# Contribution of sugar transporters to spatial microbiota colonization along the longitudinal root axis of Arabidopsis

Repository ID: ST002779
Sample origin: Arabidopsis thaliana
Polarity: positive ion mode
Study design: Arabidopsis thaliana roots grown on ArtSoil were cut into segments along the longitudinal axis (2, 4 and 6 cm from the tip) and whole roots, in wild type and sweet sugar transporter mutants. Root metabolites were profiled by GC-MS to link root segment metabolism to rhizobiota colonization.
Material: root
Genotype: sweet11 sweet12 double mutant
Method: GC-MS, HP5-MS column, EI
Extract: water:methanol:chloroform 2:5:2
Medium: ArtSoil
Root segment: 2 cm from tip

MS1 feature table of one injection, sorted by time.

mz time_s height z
143.0 1411 2.8e3 -
161.0 1411 2.5e3 -
379.3 1411 2.2e3 1
158.0 1411 1.9e3 -
84.0 1411 1.7e3 -
171.0 1411 1.3e3 -
228.1 1411 1.2e3 -
469.3 1411 1.2e3 -
160.1 1411 1.1e3 -
145.0 1411 4.2e3 -
159.1 1411 4.0e3 -
139.1 1411 2.7e3 -
120.0 1411 1.7e3 -
199.1 1411 1.5e3 -
241.1 1411 1.2e3 -
123.0 1412 2.0e3 -
271.1 1412 1.9e3 -
354.3 1412 1.6e3 -
352.2 1412 1.3e3 -
215.1 1412 2.3e3 -
97.1 1415 2.7e3 -
204.1 1416 7.7e3 -
316.0 1416 1.2e3 -
243.0 1416 2.3e3 -
299.0 1416 2.2e3 1
315.0 1416 3.6e3 -
361.1 1417 2.8e3 -
285.0 1417 1.5e3 -
169.0 1417 2.2e3 -
245.0 1417 1.1e3 -
270.0 1418 1.1e3 -
305.1 1418 1.2e3 -
450.2 1420 1.2e3 -
321.0 1420 1.2e3 -
393.1 1421 2.3e3 1
206.0 1422 1.4e3 -
339.0 1422 1.4e3 -
341.0 1422 8.1e3 1
431.1 1422 4.6e3 1
369.1 1422 3.7e3 1
